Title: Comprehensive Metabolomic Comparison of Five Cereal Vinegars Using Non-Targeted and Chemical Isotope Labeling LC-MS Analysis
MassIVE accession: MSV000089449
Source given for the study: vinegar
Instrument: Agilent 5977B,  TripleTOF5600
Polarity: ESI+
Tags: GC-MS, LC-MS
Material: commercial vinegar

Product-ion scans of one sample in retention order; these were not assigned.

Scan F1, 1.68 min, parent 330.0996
mz,Height
223.042,100
84.081,13
162.014,12
190.007,12
134.017,11
192.070,10
150.058,9
208.017,8
163.021,7
179.016,7

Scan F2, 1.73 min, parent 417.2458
mz,Height
417.248,100
400.223,20
70.067,18
287.133,13
399.144,12
304.173,12
304.154,11
110.069,10
199.107,8
241.126,8

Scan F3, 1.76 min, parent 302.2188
mz,Height
302.216,100
186.123,84
72.083,29
70.067,28
144.102,22
55.058,13
268.163,12
203.155,12
142.099,9
158.086,9

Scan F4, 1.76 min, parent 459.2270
mz,Height
215.139,100
116.072,34
72.083,8
181.097,7
245.095,6
182.082,6
70.067,4
216.070,2
195.091,2
136.076,2

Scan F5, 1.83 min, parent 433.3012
mz,Height
217.155,100
72.083,34
199.147,9
215.146,8
171.148,8
55.059,6
118.080,6
318.129,5
313.114,5
265.120,5

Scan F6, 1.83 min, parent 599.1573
mz,Height
311.074,100
310.127,18
185.044,11
328.137,10
149.020,5
310.174,4
292.116,3
272.165,2
581.260,2
311.146,2

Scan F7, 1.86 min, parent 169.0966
mz,Height
70.066,100
169.097,27
72.045,20
98.059,18
96.078,6
68.051,4
141.098,4
124.074,2
152.065,2
99.055,1

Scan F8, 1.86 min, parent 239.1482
mz,Height
73.067,100
55.058,73
57.036,26
147.102,24
75.047,12
70.069,2
53.044,2
120.089,2
61.028,1

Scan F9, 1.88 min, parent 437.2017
mz,Height
173.092,100
70.068,40
237.127,39
136.076,27
353.165,21
193.097,12
383.188,12
236.158,11
284.172,8
393.190,8

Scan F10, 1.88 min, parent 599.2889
mz,Height
292.119,100
328.143,66
310.133,58
310.117,37
311.075,28
243.140,25
581.260,24
173.090,24
363.163,17
169.096,16

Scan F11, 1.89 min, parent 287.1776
mz,Height
70.068,100
216.144,77
71.072,43
215.140,31
142.107,15
169.101,10
141.103,10
269.135,8
215.114,7
144.110,7

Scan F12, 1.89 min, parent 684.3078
mz,Height
310.130,100
328.138,44
292.117,30
264.123,12
166.086,4
178.084,3
246.115,3
379.168,3
282.133,3
120.080,3

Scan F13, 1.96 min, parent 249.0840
mz,Height
72.083,100
249.086,61
55.059,38
231.069,17
133.033,6
56.055,6

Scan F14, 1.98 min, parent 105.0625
mz,Height
77.039,100
51.026,97
78.039,58
50.019,50
52.026,15
53.038,11
103.058,5
63.020,4

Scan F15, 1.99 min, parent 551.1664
mz,Height
386.085,100
385.076,54
166.083,39
120.083,33
177.019,27
149.011,24
220.004,23
176.017,17
367.078,11
325.181,8

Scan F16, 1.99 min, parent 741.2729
mz,Height
188.038,100
162.048,98
207.041,93
484.039,71
206.048,70
166.087,63
350.094,61
296.093,56
368.092,47
351.081,46

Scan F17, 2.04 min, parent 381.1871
mz,Height
297.142,100
345.169,18
173.126,14
219.131,14
201.123,14
132.101,11
327.160,10
86.098,10
210.113,8
233.132,8

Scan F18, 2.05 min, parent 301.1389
mz,Height
84.083,100
213.120,87
70.069,81
195.113,66
110.072,57
154.088,47
255.132,30
103.058,29
166.089,24
283.134,24

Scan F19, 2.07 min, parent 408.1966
mz,Height
372.181,100
324.152,96
354.172,71
307.132,56
166.085,56
229.116,39
212.092,27
152.053,27
306.144,26
158.078,25

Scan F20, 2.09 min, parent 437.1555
mz,Height
293.113,100
371.128,91
401.133,82
192.065,77
247.111,72
136.076,61
217.120,59
182.080,40
260.092,36
148.075,32

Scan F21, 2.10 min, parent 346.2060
mz,Height
346.207,100
144.102,51
72.083,50
185.162,41
175.119,40
86.098,34
158.090,23
213.161,16
70.067,15
172.101,11

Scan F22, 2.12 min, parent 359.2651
mz,Height
182.091,100
110.072,99
210.084,28
83.063,20
129.101,19
246.115,15
111.055,14
93.045,13
84.081,9
228.091,8

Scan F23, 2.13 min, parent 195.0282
mz,Height
105.033,100
133.027,98
77.037,52
51.029,36
50.018,31
149.011,27
56.966,25
55.026,22
65.041,18
53.007,16

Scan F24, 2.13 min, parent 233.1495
mz,Height
74.062,100
86.098,65
56.053,50
132.104,22
187.143,22
57.037,16
69.071,14
142.123,8
233.152,6
58.068,6

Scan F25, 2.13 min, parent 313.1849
mz,Height
73.066,100
147.102,93
57.037,64
55.057,38
75.046,35
131.068,27
149.078,18
70.068,10
216.131,9
109.032,6

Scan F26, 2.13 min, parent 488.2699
mz,Height
488.270,100
217.118,32
274.148,30
452.243,29
256.125,29
274.135,28
213.114,21
470.263,21
70.070,18
230.139,17

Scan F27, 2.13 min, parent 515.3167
mz,Height
203.139,100
157.132,32
132.101,29
147.101,12
86.097,12
313.179,11
515.313,7
149.089,5
197.119,5
185.126,5

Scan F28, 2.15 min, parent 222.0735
mz,Height
176.095,100
70.068,34
132.046,26
147.075,24
124.005,22
196.089,21
87.041,19
77.047,18
149.082,15
58.070,15

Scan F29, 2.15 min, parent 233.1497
mz,Height
74.062,100
86.098,66
56.053,50
187.145,32
132.103,27
57.037,22
69.072,14
142.124,9
233.150,9
84.046,8

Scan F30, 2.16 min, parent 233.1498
mz,Height
74.062,100
86.098,67
56.053,50
132.102,27
187.144,25
57.036,17
69.072,13
142.125,8
169.131,7
233.151,6
